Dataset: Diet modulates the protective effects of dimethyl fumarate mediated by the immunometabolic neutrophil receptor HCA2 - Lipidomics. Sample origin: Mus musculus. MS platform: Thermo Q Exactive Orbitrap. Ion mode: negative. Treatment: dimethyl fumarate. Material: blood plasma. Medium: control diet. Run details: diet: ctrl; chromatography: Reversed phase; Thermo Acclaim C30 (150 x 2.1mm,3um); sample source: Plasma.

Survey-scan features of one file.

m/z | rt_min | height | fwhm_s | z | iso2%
1078.8286 | 21.77 | 4.6e4 | 14 | - | -
820.8937 | 21.77 | 4.5e4 | 17 | - | -
784.8314 | 21.77 | 4.4e4 | 8 | - | -
888.8826 | 21.77 | 4.4e4 | 14 | - | -
826.5861 | 21.77 | 4.1e4 | 11 | - | -
704.8178 | 21.77 | 4.0e4 | 8 | - | -
1132.8006 | 21.77 | 3.9e4 | 14 | - | -
666.3691 | 21.77 | 3.8e4 | 11 | - | -
497.1394 | 22.05 | 7.6e4 | 356 | - | -
378.1544 | 22.05 | 6.3e4 | 33 | - | -
578.8708 | 22.10 | 2.7e5 | 203 | 1 | 33
510.8828 | 22.10 | 1.6e5 | 208 | 1 | 30
592.8868 | 22.10 | 1.0e5 | 130 | - | -
565.1272 | 22.10 | 8.1e4 | 299 | 1 | -
633.1150 | 22.10 | 7.3e4 | 373 | - | -
769.0904 | 22.10 | 6.9e4 | 351 | - | -
524.8986 | 22.10 | 5.6e4 | 176 | - | -
438.0991 | 22.10 | 5.5e4 | 39 | - | -
564.9382 | 22.10 | 5.4e4 | 204 | - | -
428.0705 | 22.10 | 5.4e4 | 17 | - | -
636.8312 | 22.10 | 5.0e4 | 75 | - | -
442.8956 | 22.10 | 4.9e4 | 46 | - | -
638.8280 | 22.10 | 4.6e4 | 34 | - | -
551.9183 | 22.10 | 4.6e4 | 65 | - | -
595.8619 | 22.10 | 3.9e4 | 30 | - | -
741.8664 | 22.15 | 1.1e5 | 121 | 1 | -
826.5859 | 22.15 | 8.0e4 | 20 | 1 | -
809.8535 | 22.15 | 7.4e4 | 213 | - | -
837.0786 | 22.15 | 7.1e4 | 226 | 1 | -
698.8751 | 22.15 | 6.7e4 | 156 | - | -
905.0660 | 22.15 | 6.4e4 | 405 | - | -
834.8508 | 22.15 | 6.0e4 | 118 | - | -
700.9144 | 22.15 | 5.9e4 | 108 | - | -
848.8679 | 22.15 | 5.0e4 | 57 | - | -
568.8421 | 22.15 | 4.6e4 | 30 | - | -
730.8602 | 22.15 | 4.2e4 | 145 | - | -
816.5554 | 22.20 | 1.1e5 | 17 | 1 | 42
806.5275 | 22.20 | 4.6e4 | 23 | 1 | 66
1136.7878 | 22.20 | 4.3e4 | 35 | - | -
796.8501 | 22.29 | 1.1e5 | 196 | 1 | 30
537.9020 | 22.29 | 9.3e4 | 216 | - | -
902.8399 | 22.29 | 6.4e4 | 28 | 1 | -
772.8072 | 22.29 | 5.8e4 | 39 | - | -
687.8941 | 22.29 | 5.1e4 | 30 | - | -
768.9020 | 22.29 | 5.1e4 | 171 | 1 | -
970.8285 | 22.29 | 4.9e4 | 35 | - | -
810.8649 | 22.29 | 4.0e4 | 39 | - | -
646.8589 | 22.33 | 2.7e5 | 193 | - | -
714.8466 | 22.33 | 2.6e5 | 203 | 1 | 33
782.8345 | 22.33 | 2.4e5 | 164 | 1 | 32
850.8224 | 22.33 | 1.8e5 | 116 | 1 | 41
918.8107 | 22.33 | 1.7e5 | 39 | 1 | 34
986.7974 | 22.33 | 1.3e5 | 83 | 1 | 35
728.8623 | 22.33 | 1.3e5 | 167 | - | -
605.8897 | 22.33 | 1.2e5 | 374 | 1 | -
864.8385 | 22.33 | 1.2e5 | 70 | 1 | 35
673.8778 | 22.33 | 1.0e5 | 280 | - | -
660.8748 | 22.33 | 1.0e5 | 124 | - | -
932.8263 | 22.33 | 9.9e4 | 155 | 1 | 42
648.8565 | 22.33 | 9.0e4 | 156 | - | -
1000.8137 | 22.33 | 8.7e4 | 89 | 1 | 42
1054.7843 | 22.33 | 8.1e4 | 41 | 1 | -
793.8697 | 22.33 | 8.0e4 | 208 | - | -
877.8412 | 22.33 | 7.4e4 | 119 | 1 | -
701.1032 | 22.33 | 7.4e4 | 219 | - | -
861.8578 | 22.33 | 6.9e4 | 41 | - | -
766.8624 | 22.33 | 6.9e4 | 118 | 1 | -
929.8455 | 22.33 | 6.6e4 | 31 | - | -
1068.7985 | 22.33 | 6.6e4 | 170 | 1 | 47
632.9265 | 22.33 | 6.5e4 | 176 | - | -
630.8882 | 22.33 | 6.5e4 | 165 | - | -
1122.7704 | 22.33 | 6.3e4 | 126 | - | -
945.8290 | 22.33 | 6.3e4 | 119 | 1 | -
758.8711 | 22.33 | 5.6e4 | 112 | - | -
973.0553 | 22.33 | 5.5e4 | 121 | - | -
704.8195 | 22.33 | 5.4e4 | 58 | - | -
891.8602 | 22.33 | 5.2e4 | 42 | - | -
836.8908 | 22.33 | 5.1e4 | 98 | 1 | -
619.9059 | 22.33 | 5.1e4 | 178 | - | -
807.8850 | 22.33 | 4.8e4 | 200 | 1 | -
1013.8187 | 22.33 | 4.7e4 | 115 | 1 | -
943.8610 | 22.33 | 4.7e4 | 119 | - | -
916.8559 | 22.33 | 4.6e4 | 29 | - | -
755.8818 | 22.33 | 4.6e4 | 163 | - | -
782.9160 | 22.33 | 4.5e4 | 186 | - | -
959.8488 | 22.33 | 4.5e4 | 39 | - | -
823.8706 | 22.33 | 4.4e4 | 29 | - | -
780.8796 | 22.33 | 4.4e4 | 37 | - | -
690.8844 | 22.33 | 4.4e4 | 124 | - | -
840.7950 | 22.33 | 4.4e4 | 39 | - | -
904.8789 | 22.33 | 4.2e4 | 29 | 1 | -
712.8921 | 22.33 | 4.1e4 | 99 | - | -
1041.0424 | 22.33 | 4.1e4 | 35 | - | -
714.9300 | 22.33 | 4.1e4 | 122 | - | -
662.8727 | 22.33 | 3.8e4 | 53 | - | -
826.8601 | 22.38 | 4.7e4 | 47 | - | -
1190.7592 | 22.38 | 3.8e4 | 41 | - | -
844.5877 | 22.51 | 1.0e5 | 14 | 1 | 47
872.6195 | 22.51 | 7.3e4 | 35 | 1 | 46
854.6181 | 22.51 | 7.2e4 | 24 | 1 | -
1305.1153 | 22.51 | 4.7e4 | 130 | 1 | 51
1295.0899 | 22.51 | 4.5e4 | 33 | 1 | 67
834.5591 | 22.51 | 4.4e4 | 16 | 1 | 66
1417.2410 | 22.51 | 4.4e4 | 87 | - | -
1267.0589 | 22.51 | 4.3e4 | 24 | 1 | -
1362.1789 | 22.51 | 4.0e4 | 133 | - | -
882.6483 | 22.54 | 5.1e4 | 33 | - | -
1333.1483 | 22.54 | 4.7e4 | 46 | 1 | -
900.6513 | 22.73 | 5.3e4 | 33 | - | -
1108.8948 | 23.46 | 5.1e4 | 70 | - | -
1193.9922 | 23.46 | 5.0e4 | 239 | - | -
1250.0532 | 23.51 | 4.1e4 | 236 | - | -
1239.0240 | 23.73 | 4.2e4 | 133 | - | -
1137.9290 | 23.86 | 4.9e4 | 253 | - | -
1192.9906 | 23.93 | 6.4e4 | 117 | - | -
1126.8977 | 23.93 | 5.2e4 | 201 | - | -
1210.9943 | 23.93 | 5.0e4 | 148 | - | -
1182.9626 | 23.93 | 4.9e4 | 183 | - | -
1278.0854 | 23.93 | 4.6e4 | 148 | 1 | -
1128.8984 | 23.93 | 4.5e4 | 28 | - | -
1165.9569 | 23.97 | 5.3e4 | 153 | - | -
1221.0191 | 24.01 | 5.7e4 | 181 | - | -
1249.0501 | 24.01 | 4.9e4 | 159 | - | -
1127.9004 | 24.01 | 4.1e4 | 198 | - | -
1164.9583 | 24.04 | 6.6e4 | 246 | - | -
1136.9263 | 24.04 | 6.2e4 | 183 | - | -
1390.2099 | 24.04 | 4.1e4 | 139 | - | -
666.3693 | 24.07 | 1.1e5 | 23 | - | -
428.0703 | 24.07 | 8.5e4 | 6 | - | -
694.4009 | 24.07 | 8.1e4 | 23 | 1 | 66
668.3668 | 24.07 | 7.8e4 | 23 | - | -
638.3378 | 24.07 | 7.1e4 | 18 | - | -
722.4322 | 24.07 | 5.9e4 | 25 | 1 | 76
640.3352 | 24.07 | 4.8e4 | 17 | - | -
750.4633 | 24.07 | 4.0e4 | 33 | - | -
1211.9977 | 24.07 | 3.8e4 | 101 | 1 | 52
1154.9304 | 24.09 | 4.9e4 | 162 | - | -
1155.9332 | 24.16 | 4.4e4 | 151 | - | -
1183.9655 | 24.16 | 4.4e4 | 150 | - | -
1222.0221 | 25.80 | 5.4e4 | 183 | - | -
1277.0809 | 25.80 | 4.3e4 | 15 | - | -
702.8771 | 26.07 | 4.7e4 | 13 | - | -
1258.7454 | 26.42 | 4.1e4 | 67 | - | -
1065.8149 | 26.60 | 4.4e4 | 88 | - | -
1204.7750 | 26.74 | 3.9e4 | 300 | - | -
548.9426 | 27.56 | 5.3e4 | 764 | - | -
634.8894 | 27.79 | 3.9e4 | 23 | - | -
826.5838 | 27.95 | 6.6e4 | 37 | - | -
670.7320 | 27.95 | 4.1e4 | 7 | - | -
793.8395 | 27.95 | 4.0e4 | 31 | - | -
566.9014 | 28.04 | 4.2e4 | 8 | - | -
882.6460 | 29.67 | 4.7e4 | 30 | - | -
624.8044 | 29.70 | 5.1e4 | 74 | - | -
589.8795 | 29.70 | 4.5e4 | 397 | - | -
910.7720 | 29.70 | 4.4e4 | 26 | - | -
1065.8177 | 30.40 | 4.2e4 | 32 | - | -
742.4889 | 31.09 | 1.6e5 | 378 | - | -
687.4289 | 31.09 | 1.3e5 | 628 | - | -
428.0697 | 31.09 | 6.9e4 | 447 | - | -
690.4491 | 31.09 | 6.4e4 | 116 | 1 | -
537.7693 | 31.09 | 5.8e4 | 7 | - | -
488.8289 | 31.09 | 5.2e4 | 13 | - | -
434.8935 | 31.09 | 4.5e4 | 22 | - | -
687.7600 | 31.09 | 4.4e4 | 32 | - | -
674.7257 | 31.09 | 4.3e4 | 116 | - | -
701.4456 | 31.09 | 3.9e4 | 20 | - | -
684.7470 | 31.09 | 3.9e4 | 13 | - | -
643.8519 | 31.71 | 7.8e4 | 591 | - | -
585.8655 | 31.74 | 8.7e4 | 12 | - | -
779.8272 | 31.74 | 6.8e4 | 607 | - | -
793.8396 | 31.74 | 4.2e4 | 95 | - | -
1065.8141 | 31.78 | 4.1e4 | 39 | - | -
788.5224 | 31.82 | 7.6e4 | 345 | - | -
728.5094 | 31.85 | 7.5e4 | 323 | - | -
756.5409 | 31.85 | 5.2e4 | 49 | - | -
672.4459 | 32.43 | 5.4e4 | 161 | - | -
704.4285 | 32.45 | 2.0e5 | 454 | 1 | -
366.9057 | 32.45 | 5.1e4 | 20 | 1 | -
679.3972 | 32.45 | 4.8e4 | 45 | - | -
793.8399 | 32.45 | 4.3e4 | 20 | - | -
571.8503 | 32.91 | 1.7e5 | 21 | - | -
732.4598 | 32.91 | 1.5e5 | 328 | 1 | -
677.4000 | 32.91 | 1.2e5 | 453 | - | -
557.8343 | 32.91 | 1.1e5 | 21 | - | -
700.4781 | 32.91 | 1.0e5 | 442 | 1 | -
585.8658 | 32.91 | 9.4e4 | 19 | - | -
650.3629 | 32.91 | 7.4e4 | 17 | 1 | -
706.4265 | 32.91 | 7.0e4 | 374 | - | -
816.5535 | 32.91 | 6.3e4 | 82 | - | -
771.5232 | 32.91 | 6.2e4 | 16 | - | -
761.4942 | 32.91 | 5.1e4 | 75 | - | -
469.7813 | 32.91 | 5.0e4 | 9 | - | -
570.8336 | 32.91 | 4.0e4 | 50 | - | -
502.8451 | 32.91 | 3.9e4 | 37 | - | -
678.3946 | 32.93 | 1.1e5 | 631 | - | -
657.8666 | 32.93 | 5.5e4 | 383 | - | -
861.8295 | 32.93 | 4.6e4 | 5 | - | -
762.4894 | 33.62 | 4.5e4 | 77 | - | -
619.7726 | 33.64 | 4.9e4 | 25 | - | -
718.4805 | 33.66 | 3.9e4 | 85 | - | -
